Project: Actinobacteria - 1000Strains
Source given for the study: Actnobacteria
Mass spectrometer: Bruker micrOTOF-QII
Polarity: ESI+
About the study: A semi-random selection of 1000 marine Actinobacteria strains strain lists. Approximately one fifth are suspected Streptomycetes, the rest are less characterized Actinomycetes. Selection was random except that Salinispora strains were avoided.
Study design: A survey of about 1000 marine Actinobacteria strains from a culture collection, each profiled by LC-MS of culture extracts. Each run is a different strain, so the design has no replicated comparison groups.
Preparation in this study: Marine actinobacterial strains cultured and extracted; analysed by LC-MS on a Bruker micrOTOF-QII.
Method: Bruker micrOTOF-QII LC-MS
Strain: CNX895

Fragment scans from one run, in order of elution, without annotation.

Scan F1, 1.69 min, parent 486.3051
mass=274.153;height=12
mass=373.220;height=4
mass=385.258;height=17
mass=386.263;height=5
mass=424.301;height=3
mass=428.852;height=4
mass=442.278;height=4
mass=468.291;height=4
mass=486.303;height=100

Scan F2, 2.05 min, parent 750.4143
mass=274.154;height=4
mass=275.156;height=2
mass=442.269;height=1
mass=486.306;height=3
mass=525.312;height=2
mass=543.325;height=5
mass=544.334;height=2
mass=600.341;height=4
mass=601.345;height=2
mass=605.343;height=2
mass=631.355;height=1
mass=644.375;height=6
mass=645.373;height=4
mass=649.369;height=8
mass=650.371;height=4
mass=706.386;height=4
mass=732.400;height=2
mass=750.415;height=100

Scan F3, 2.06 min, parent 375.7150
mass=173.101;height=17
mass=174.090;height=9
mass=192.101;height=19
mass=203.081;height=17
mass=211.143;height=13
mass=228.147;height=12
mass=230.122;height=16
mass=231.146;height=9
mass=247.107;height=12
mass=256.140;height=18
mass=272.174;height=26
mass=274.151;height=100
mass=275.153;height=15
mass=329.191;height=12
mass=349.230;height=9
mass=365.228;height=22
mass=367.246;height=14
mass=373.220;height=70

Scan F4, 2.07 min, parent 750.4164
mass=274.158;height=4
mass=373.208;height=4
mass=486.301;height=5
mass=543.314;height=5
mass=600.347;height=4
mass=644.371;height=15
mass=649.367;height=5
mass=706.393;height=4
mass=707.397;height=4
mass=746.421;height=6
mass=747.416;height=7
mass=750.413;height=100

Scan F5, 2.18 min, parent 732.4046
mass=499.294;height=3
mass=582.320;height=5
mass=598.361;height=4
mass=599.369;height=3
mass=605.335;height=3
mass=626.359;height=14
mass=627.368;height=7
mass=628.363;height=3
mass=670.367;height=3
mass=704.401;height=5
mass=705.405;height=5
mass=714.386;height=6
mass=732.405;height=100

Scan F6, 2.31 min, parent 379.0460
mass=295.057;height=3
mass=305.052;height=5
mass=309.043;height=5
mass=319.029;height=4
mass=323.048;height=4
mass=337.033;height=28
mass=351.049;height=22
mass=352.055;height=11
mass=361.035;height=10
mass=379.046;height=100

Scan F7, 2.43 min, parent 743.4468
mass=199.142;height=15
mass=205.095;height=7
mass=225.155;height=4
mass=270.183;height=9
mass=276.134;height=19
mass=298.204;height=6
mass=341.248;height=17
mass=369.251;height=14
mass=423.302;height=4
mass=440.313;height=10
mass=446.242;height=6
mass=468.314;height=13
mass=511.356;height=7
mass=539.354;height=11
mass=540.355;height=6
mass=545.302;height=12
mass=546.313;height=5
mass=743.444;height=100

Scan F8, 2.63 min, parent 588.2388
mass=430.169;height=8
mass=445.183;height=9
mass=448.179;height=7
mass=455.162;height=13
mass=473.173;height=69
mass=474.178;height=23
mass=491.183;height=82
mass=492.186;height=27
mass=509.197;height=20
mass=529.200;height=16
mass=530.200;height=8
mass=547.208;height=69
mass=548.213;height=18
mass=565.220;height=100
mass=566.223;height=30
mass=567.226;height=8
mass=583.233;height=40
mass=584.233;height=9

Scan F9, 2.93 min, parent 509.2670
mass=249.162;height=17
mass=267.175;height=40
mass=277.158;height=30
mass=295.170;height=22
mass=319.171;height=16
mass=350.175;height=50
mass=372.196;height=15
mass=390.207;height=47
mass=400.191;height=27
mass=404.221;height=19
mass=408.216;height=25
mass=418.201;height=100
mass=419.204;height=21
mass=436.213;height=27
mass=462.227;height=38
mass=473.243;height=21
mass=474.230;height=18
mass=491.252;height=44

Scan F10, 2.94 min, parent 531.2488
mass=406.132;height=3
mass=458.192;height=3
mass=477.210;height=4
mass=489.273;height=5
mass=490.280;height=3
mass=491.189;height=5
mass=495.218;height=4
mass=496.217;height=3
mass=513.231;height=12
mass=514.235;height=5
mass=515.249;height=32
mass=516.254;height=7
mass=517.269;height=7
mass=531.246;height=100

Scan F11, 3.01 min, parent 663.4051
mass=297.121;height=3
mass=389.276;height=5
mass=390.281;height=2
mass=407.292;height=7
mass=437.193;height=9
mass=438.198;height=3
mass=489.336;height=11
mass=490.333;height=7
mass=493.302;height=2
mass=517.332;height=4
mass=535.349;height=18
mass=536.345;height=6
mass=618.383;height=8
mass=619.385;height=4
mass=646.376;height=4
mass=660.400;height=3
mass=660.897;height=5
mass=663.404;height=100

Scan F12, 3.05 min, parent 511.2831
mass=251.180;height=25
mass=269.190;height=35
mass=279.175;height=21
mass=297.184;height=16
mass=321.185;height=27
mass=352.192;height=54
mass=374.210;height=19
mass=392.222;height=49
mass=393.224;height=13
mass=402.207;height=36
mass=420.217;height=100
mass=421.219;height=31
mass=438.228;height=43
mass=439.231;height=16
mass=464.244;height=25
mass=475.259;height=21
mass=476.244;height=23
mass=493.267;height=28

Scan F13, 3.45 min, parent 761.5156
mass=503.328;height=5
mass=521.332;height=6
mass=649.392;height=6
mass=761.509;height=100

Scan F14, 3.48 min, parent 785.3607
mass=683.287;height=5
mass=697.304;height=8
mass=698.306;height=2
mass=783.489;height=9
mass=785.357;height=100

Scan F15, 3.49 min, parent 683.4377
mass=681.417;height=21
mass=681.752;height=23
mass=683.435;height=100

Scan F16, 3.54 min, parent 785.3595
mass=413.177;height=1
mass=539.209;height=1
mass=609.243;height=1
mass=611.269;height=3
mass=697.307;height=6
mass=698.312;height=1
mass=711.325;height=1
mass=785.357;height=100

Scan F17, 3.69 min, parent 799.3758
mass=711.327;height=4
mass=795.539;height=5
mass=796.548;height=4
mass=799.374;height=100

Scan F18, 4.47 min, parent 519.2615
mass=516.325;height=4
mass=519.262;height=100

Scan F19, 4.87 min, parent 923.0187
mass=565.959;height=11
mass=677.985;height=21
mass=790.003;height=37
mass=923.016;height=100

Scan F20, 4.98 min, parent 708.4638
mass=401.208;height=4
mass=708.458;height=100

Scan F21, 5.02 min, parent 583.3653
mass=277.181;height=2
mass=330.890;height=1
mass=401.195;height=3
mass=583.362;height=100

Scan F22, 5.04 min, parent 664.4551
mass=523.472;height=100
mass=524.473;height=54
mass=525.472;height=8

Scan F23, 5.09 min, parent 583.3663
mass=277.178;height=2
mass=401.192;height=2
mass=415.178;height=3
mass=581.357;height=1
mass=583.364;height=100

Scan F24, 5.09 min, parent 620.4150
mass=620.411;height=100
mass=620.913;height=63

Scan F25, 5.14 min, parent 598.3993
mass=598.397;height=100
mass=598.899;height=57

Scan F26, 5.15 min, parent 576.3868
mass=576.386;height=100

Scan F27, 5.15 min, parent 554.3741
mass=553.384;height=4
mass=553.887;height=3
mass=554.374;height=100
mass=554.874;height=62

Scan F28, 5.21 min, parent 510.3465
mass=510.346;height=100
mass=510.846;height=61

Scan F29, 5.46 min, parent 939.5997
mass=226.949;height=4
mass=661.409;height=3
mass=734.469;height=2
mass=937.579;height=6
mass=939.593;height=100

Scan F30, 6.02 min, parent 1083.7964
mass=313.183;height=28
mass=314.186;height=5
mass=553.392;height=100
mass=554.395;height=33
mass=555.391;height=7

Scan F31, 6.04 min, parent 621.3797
mass=263.200;height=6
mass=313.182;height=75
mass=314.185;height=13
mass=315.172;height=4
mass=553.387;height=100
mass=554.391;height=30
mass=555.390;height=12

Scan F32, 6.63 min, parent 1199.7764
mass=219.174;height=2
mass=563.231;height=1
mass=899.600;height=1
mass=921.589;height=1
mass=922.599;height=2
mass=1197.756;height=3
mass=1199.774;height=100

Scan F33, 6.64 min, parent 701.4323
mass=226.953;height=17
mass=362.929;height=4
mass=591.491;height=4
mass=701.430;height=100

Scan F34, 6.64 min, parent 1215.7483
mass=1215.744;height=100

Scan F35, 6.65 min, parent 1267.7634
mass=701.428;height=4
mass=1197.748;height=6
mass=1199.771;height=100
mass=1200.776;height=79
mass=1201.778;height=32
mass=1202.795;height=8

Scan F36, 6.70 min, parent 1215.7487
mass=1213.726;height=16
mass=1215.746;height=100

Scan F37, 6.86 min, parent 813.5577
mass=226.946;height=1
mass=813.559;height=100

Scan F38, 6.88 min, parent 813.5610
mass=226.952;height=2
mass=813.559;height=100

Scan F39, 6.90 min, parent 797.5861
mass=226.954;height=4
mass=797.584;height=100

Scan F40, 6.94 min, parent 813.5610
mass=226.951;height=3
mass=813.557;height=100

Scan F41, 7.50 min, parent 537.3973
mass=369.207;height=1
mass=537.397;height=100

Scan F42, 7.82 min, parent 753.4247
mass=685.435;height=100
mass=686.440;height=44
mass=687.444;height=12

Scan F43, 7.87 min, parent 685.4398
mass=685.436;height=100

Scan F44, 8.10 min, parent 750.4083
mass=693.349;height=13
mass=694.349;height=6
mass=695.343;height=6
mass=709.380;height=100
mass=710.385;height=42
mass=711.381;height=49
mass=712.383;height=10

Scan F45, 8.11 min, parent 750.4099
mass=693.349;height=10
mass=694.357;height=4
mass=695.349;height=5
mass=709.382;height=100
mass=710.386;height=44
mass=711.383;height=45
mass=712.385;height=12

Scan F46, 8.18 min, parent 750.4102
mass=693.353;height=10
mass=694.359;height=4
mass=695.349;height=4
mass=709.383;height=100
mass=710.387;height=48
mass=711.382;height=54
mass=712.383;height=13

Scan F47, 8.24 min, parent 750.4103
mass=693.348;height=10
mass=694.352;height=5
mass=709.380;height=100
mass=710.383;height=45
mass=711.381;height=53
mass=712.380;height=13

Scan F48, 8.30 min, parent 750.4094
mass=693.349;height=9
mass=694.354;height=5
mass=709.380;height=100
mass=710.384;height=43
mass=711.380;height=44
mass=712.381;height=10
